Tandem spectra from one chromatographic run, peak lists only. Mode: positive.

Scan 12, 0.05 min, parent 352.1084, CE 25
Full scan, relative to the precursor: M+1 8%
97.4800,561 97.4853,378 102.1283,9999 281.5653,345

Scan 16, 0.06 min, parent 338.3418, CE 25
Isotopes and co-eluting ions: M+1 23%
83.0863,2187 88.1128,9999 95.0865,1329 97.0657,711
97.1020,1760 111.1173,725 121.1010,902 123.1172,847
303.3067,1028 321.3157,1147 333.8441,715 338.3409,5395

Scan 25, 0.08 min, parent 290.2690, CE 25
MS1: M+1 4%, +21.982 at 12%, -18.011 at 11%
90.9773,550 213.2723,516 219.9091,621 242.2475,1067
275.0527,593 290.2682,9999

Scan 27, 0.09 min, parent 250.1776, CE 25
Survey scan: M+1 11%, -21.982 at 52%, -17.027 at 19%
241.9889,1207 250.1784,9999

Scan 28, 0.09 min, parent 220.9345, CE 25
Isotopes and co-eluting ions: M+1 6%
88.9001,534 90.9773,9999 114.8463,534

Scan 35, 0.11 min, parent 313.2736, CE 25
82.8833,4624 115.8561,3921 159.0384,3874 173.1196,4243
212.1010,3733 242.0163,4511 313.2723,9999

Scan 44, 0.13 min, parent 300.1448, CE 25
83.9111,487 91.8587,517 99.9974,488 300.1448,9999

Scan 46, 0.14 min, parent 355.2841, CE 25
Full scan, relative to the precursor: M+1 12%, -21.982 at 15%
81.0708,2131 95.0863,3083 116.8364,2527 277.9080,2634
355.2823,9999

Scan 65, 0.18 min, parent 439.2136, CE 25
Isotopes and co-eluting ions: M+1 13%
77.0995,635 88.1126,4138 102.1282,9999 355.1357,734

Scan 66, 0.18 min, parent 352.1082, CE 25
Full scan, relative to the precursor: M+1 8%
102.1283,9999 346.6807,370

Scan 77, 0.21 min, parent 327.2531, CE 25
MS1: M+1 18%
89.0602,7704 101.1289,4062 109.1011,4362 127.1116,4585
327.2523,9999

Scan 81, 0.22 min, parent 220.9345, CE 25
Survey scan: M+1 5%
90.9774,9999 173.9980,865

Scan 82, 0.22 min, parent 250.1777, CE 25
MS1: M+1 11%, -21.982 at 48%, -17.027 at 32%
164.9303,932 231.0910,735 241.9870,1183 244.8396,770
250.1779,9999

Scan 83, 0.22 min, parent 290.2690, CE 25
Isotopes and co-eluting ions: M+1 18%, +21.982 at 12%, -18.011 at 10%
90.9777,721 242.2476,1263 290.2686,9999

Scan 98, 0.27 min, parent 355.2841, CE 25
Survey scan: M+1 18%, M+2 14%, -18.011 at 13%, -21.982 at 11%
84.5696,2278 89.2255,2156 89.4905,2839 97.4812,5434
170.6258,2352 246.0294,2298 355.2827,9999

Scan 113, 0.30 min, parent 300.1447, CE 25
83.0668,539 232.1997,482 241.1400,482 300.1447,9999

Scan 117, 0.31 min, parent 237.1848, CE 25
108.1467,4253 109.1013,4160 180.9803,4111 219.1741,6396
237.1843,9999

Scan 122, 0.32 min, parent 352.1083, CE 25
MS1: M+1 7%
102.1283,9999

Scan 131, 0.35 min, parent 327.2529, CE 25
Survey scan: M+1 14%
89.0601,3520 95.0861,4936 127.1123,3901 235.2062,3928
327.2519,9999

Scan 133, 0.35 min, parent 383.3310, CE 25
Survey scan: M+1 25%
82.3576,735 97.4812,2344 111.4620,871 122.6685,840
163.9881,786 168.6374,775 383.3298,9999

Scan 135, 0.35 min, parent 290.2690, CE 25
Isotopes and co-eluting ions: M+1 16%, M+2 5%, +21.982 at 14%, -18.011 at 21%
90.9772,839 94.0601,767 145.0782,647 208.8980,603
242.2475,2297 290.2686,9999

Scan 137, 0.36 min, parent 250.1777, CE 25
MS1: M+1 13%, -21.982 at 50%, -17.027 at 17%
138.0546,749 145.8993,607 158.8781,687 205.1557,763
241.9886,1028 250.1784,9999

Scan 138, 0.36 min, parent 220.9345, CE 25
90.9773,9999 97.4843,716

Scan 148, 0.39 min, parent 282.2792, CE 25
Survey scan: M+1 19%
91.9417,1930 140.8436,1902 214.0076,2209 222.8524,1622
282.2788,9999

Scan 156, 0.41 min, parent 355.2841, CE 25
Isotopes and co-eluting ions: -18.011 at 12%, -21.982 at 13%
97.4812,5761 340.8317,3154 355.2818,9999

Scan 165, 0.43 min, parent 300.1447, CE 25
144.1437,472 217.9986,554 270.8187,579 300.1452,9999

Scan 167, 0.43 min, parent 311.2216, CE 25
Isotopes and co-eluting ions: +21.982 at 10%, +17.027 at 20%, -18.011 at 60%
97.4828,9999 178.0507,7494 193.9788,7245 239.2534,7392

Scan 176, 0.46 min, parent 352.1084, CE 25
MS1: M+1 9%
102.1283,9999 151.0719,324 270.7673,342 302.1407,322

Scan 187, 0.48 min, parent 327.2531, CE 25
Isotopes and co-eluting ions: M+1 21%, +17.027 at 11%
95.0858,4619 109.1024,4106 127.1121,6122 133.0861,7597
271.2273,6620 327.2525,9999

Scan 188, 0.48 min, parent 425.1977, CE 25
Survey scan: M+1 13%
88.1127,9999 90.9769,2795 102.1284,4062 220.9344,5302
288.9239,4638

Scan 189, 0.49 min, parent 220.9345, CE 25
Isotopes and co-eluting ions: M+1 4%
80.7785,762 90.9773,9999 97.4797,1836 97.4854,1105

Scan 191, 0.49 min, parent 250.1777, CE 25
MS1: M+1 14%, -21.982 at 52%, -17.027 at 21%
89.7024,815 97.4802,818 118.2950,716 160.4572,726
187.3281,808 199.6433,946 241.9877,1304 250.1774,9999

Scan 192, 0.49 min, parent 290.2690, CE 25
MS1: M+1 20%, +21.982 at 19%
89.0826,510 90.9774,629 233.8264,648 242.2478,1210
290.2679,9999

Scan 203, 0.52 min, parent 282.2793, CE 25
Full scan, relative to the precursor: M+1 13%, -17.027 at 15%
97.4816,2368 116.3329,1637 173.7377,1715 268.6343,1708
282.2787,9999

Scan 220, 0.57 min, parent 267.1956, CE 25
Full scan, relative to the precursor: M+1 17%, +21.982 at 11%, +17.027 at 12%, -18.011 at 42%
95.0863,5302 147.1176,3974 164.9306,7738 197.1331,4065
200.1888,3530 200.9348,3349 261.1895,3764 267.1944,9999

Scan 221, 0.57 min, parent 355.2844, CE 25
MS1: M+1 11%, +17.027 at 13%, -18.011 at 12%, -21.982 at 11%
83.0776,3161 93.0088,3315 93.0479,3432 97.1019,3318
146.9512,3364 219.0641,3857 355.2828,9999

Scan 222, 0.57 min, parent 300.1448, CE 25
86.1195,507 215.1782,503 221.8142,540 250.9716,575
300.1447,9999

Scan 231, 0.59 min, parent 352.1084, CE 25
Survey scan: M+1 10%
102.1283,9999 109.3781,499 126.3978,557 205.2345,563

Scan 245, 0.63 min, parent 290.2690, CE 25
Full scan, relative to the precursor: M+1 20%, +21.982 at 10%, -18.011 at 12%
82.9442,556 120.0991,490 139.8542,572 158.1615,550
242.2475,1489 290.2685,9999

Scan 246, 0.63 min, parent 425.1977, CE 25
88.1127,9999 90.9773,7729 102.1283,7695 138.0948,3352
152.0966,3156 220.9350,8886 221.0520,3320 232.7659,3220
235.7519,3127 382.2871,3361

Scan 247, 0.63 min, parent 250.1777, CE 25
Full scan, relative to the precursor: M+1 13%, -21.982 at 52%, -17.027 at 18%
88.0472,675 241.9888,1025 250.1784,9999

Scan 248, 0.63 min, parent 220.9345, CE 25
90.9772,9999 97.4832,1174 189.2742,539

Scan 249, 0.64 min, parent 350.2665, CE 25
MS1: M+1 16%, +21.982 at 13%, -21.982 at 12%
90.9773,8603 187.0349,3960 250.1578,4240 304.2604,8666
350.2656,9999

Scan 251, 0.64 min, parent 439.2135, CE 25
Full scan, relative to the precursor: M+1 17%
75.9121,701 88.0556,659 88.1128,3618 102.1282,9999

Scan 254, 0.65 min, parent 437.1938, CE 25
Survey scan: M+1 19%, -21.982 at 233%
108.9918,620 260.0989,702 437.1925,9999

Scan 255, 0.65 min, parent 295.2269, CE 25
87.8820,2544 164.9206,6000 190.8688,2981 266.8929,9999
277.2164,5356 295.2256,7211

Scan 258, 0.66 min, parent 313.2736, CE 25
119.1416,4497 133.0282,4143 161.1006,4397 271.2249,5571
313.2731,9999

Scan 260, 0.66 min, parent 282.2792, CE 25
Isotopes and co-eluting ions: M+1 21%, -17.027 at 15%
83.2646,2553 84.1926,2744 97.4827,3025 125.4200,2986
214.3922,3127 282.2782,9999

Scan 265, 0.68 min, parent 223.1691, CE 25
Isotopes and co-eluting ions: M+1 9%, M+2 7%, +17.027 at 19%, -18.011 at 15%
79.0551,4183 81.0706,6734 93.0310,4627 93.0706,6338
95.0864,4588 133.1012,5087 164.9183,4393 164.9309,9309
203.9085,5198 205.1585,5585 223.1688,9999

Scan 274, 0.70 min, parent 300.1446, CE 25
97.4842,554 250.5107,515 263.4453,521 294.9890,614
300.1447,9999

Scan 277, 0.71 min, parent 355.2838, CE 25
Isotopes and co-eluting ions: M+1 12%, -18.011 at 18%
90.4573,3093 97.4799,4748 97.4849,3737 241.5560,3322
355.2823,9999

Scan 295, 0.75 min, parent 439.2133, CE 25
88.1127,4488 102.1283,9999 137.0462,3739 150.0732,2783
427.6599,3105

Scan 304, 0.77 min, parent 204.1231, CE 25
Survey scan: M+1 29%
85.0291,9999 144.1021,429 145.0497,2959 204.1232,8842

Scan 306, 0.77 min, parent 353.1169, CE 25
80.9486,3471 89.0604,1173 90.9773,4679 158.9642,2324
160.0430,4231 174.0586,2866 198.2230,951 227.0474,1864
250.1965,2824 292.1998,2128 293.2024,9999 309.1260,1675

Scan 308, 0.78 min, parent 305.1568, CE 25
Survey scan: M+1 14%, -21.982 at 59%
305.1226,632 305.1565,9999 305.2142,53 305.2310,81

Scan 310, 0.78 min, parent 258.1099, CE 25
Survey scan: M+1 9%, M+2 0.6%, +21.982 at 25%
86.0970,356 104.1075,9999 125.0001,438 184.0735,510
258.1101,2676

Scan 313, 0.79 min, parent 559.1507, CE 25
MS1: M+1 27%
90.9771,3177 159.0277,9999 164.0289,3768 164.0559,2780
176.0663,4880 191.0407,6053 204.0072,3982 210.0500,6222
218.9196,7456 226.9514,7058 243.8043,3183 249.0613,5943
280.0919,6746 291.0699,5364

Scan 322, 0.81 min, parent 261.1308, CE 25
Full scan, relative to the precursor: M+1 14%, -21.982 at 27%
86.0970,95 135.0031,323 261.1307,9999

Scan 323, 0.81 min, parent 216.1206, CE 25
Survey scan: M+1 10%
80.9486,649 90.9773,209 198.0914,58 199.0864,96
216.1208,9999

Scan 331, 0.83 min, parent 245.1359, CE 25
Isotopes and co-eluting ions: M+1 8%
86.0971,633 108.9492,51 132.1022,52 245.1360,9999

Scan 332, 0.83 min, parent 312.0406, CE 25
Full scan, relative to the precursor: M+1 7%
176.0659,9999

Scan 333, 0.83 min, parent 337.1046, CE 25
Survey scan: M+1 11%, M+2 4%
81.9857,538 83.0496,468 143.8472,431 305.0944,529
337.1026,9999

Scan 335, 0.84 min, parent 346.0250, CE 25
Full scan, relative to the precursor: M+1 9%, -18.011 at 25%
210.0183,344 210.0502,9999

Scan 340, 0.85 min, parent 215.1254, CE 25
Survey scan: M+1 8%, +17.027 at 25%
95.0860,110 215.1255,9999

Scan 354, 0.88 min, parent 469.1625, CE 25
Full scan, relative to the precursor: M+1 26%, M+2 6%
102.0063,98 133.8953,105 204.0837,105 414.8937,102
446.6831,109 469.1624,9999

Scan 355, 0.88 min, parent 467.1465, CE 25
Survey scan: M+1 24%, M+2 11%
102.9836,340 121.9402,334 168.8366,406 269.9968,377
330.0933,351 467.1454,9999

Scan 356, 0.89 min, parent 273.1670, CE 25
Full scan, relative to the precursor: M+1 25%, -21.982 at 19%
273.0881,217 273.1673,9999 273.2285,51 273.2616,267

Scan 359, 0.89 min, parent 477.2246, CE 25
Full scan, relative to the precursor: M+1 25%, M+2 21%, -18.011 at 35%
102.1282,9999 477.2263,3769

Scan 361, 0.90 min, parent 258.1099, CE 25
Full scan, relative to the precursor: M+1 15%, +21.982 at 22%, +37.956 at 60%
86.0971,318 104.1075,9999 125.0002,417 184.0736,528
258.1109,2624

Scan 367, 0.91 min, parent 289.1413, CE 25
109.0719,242 172.0304,281 181.9319,310 185.1182,272
289.1400,9999

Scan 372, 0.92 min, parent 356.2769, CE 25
119.0856,151 356.2773,9999

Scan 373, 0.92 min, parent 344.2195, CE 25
79.8855,2134 89.0604,4524 169.8240,2436 208.9523,2590
210.0717,2033 227.1934,2219 344.2190,9999

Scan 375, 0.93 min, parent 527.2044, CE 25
88.1133,181 113.1077,738 139.9185,162 171.0599,182
245.8942,176 517.7899,170 527.2043,9999

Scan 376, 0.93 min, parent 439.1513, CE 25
119.0859,914 439.1508,9999

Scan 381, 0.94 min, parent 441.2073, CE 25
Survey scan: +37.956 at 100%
119.0858,9999

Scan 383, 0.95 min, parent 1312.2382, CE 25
130.0608,7319 200.0044,9115 620.6108,9687 682.3153,9999
710.7861,8236 811.5457,9311 1227.4915,9721

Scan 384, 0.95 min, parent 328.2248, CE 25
140.9271,2353 310.2162,2917 328.2288,9999

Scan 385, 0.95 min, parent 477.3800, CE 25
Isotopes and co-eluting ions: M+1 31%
102.1283,9999

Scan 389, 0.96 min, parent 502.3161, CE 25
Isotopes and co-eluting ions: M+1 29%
88.1127,9999

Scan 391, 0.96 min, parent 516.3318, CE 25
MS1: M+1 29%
85.1019,361 102.1283,9999 119.0859,765

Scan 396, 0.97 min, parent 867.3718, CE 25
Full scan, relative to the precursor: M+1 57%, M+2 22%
453.1678,9999

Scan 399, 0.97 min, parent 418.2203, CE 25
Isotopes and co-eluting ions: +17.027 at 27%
119.0859,9999 120.0892,8871 121.0925,2680 122.0959,418

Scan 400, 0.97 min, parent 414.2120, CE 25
119.0858,9999 414.2155,7992

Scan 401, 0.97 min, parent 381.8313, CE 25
97.4831,5405 116.2678,3464 119.0859,9999 120.9837,3449
142.5260,3379 294.0223,3874

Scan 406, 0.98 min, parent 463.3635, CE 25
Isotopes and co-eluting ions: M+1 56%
88.1127,9999

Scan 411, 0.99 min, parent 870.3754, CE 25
453.1677,1921 454.1711,4055 455.1689,9999 456.1707,7914

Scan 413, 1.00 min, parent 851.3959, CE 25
437.1939,9999

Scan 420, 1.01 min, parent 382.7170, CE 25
97.4822,6020 119.0856,9999 139.9336,2026 331.3028,1964

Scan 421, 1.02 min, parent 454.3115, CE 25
119.0862,9999

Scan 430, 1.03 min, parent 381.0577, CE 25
90.6975,4875 90.9233,5292 97.4824,9125 109.1798,6020
119.0856,9999 348.0200,4582

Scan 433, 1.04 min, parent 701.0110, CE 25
548.4894,6777 566.0969,8700 568.9122,8066 591.0000,9999

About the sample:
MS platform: Thermo Q Exactive Orbitrap
Run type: pooled QC
Method: positive ion mode
Sample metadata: material: Renal cancer cells (RCC4); sample source: Renal cancer cells (RCC4) Factor Value[Ion; chromatography: Reversed phase; ACQUITY UPLC CSH C18 (150 x 2.1mm,1.7um)
Project: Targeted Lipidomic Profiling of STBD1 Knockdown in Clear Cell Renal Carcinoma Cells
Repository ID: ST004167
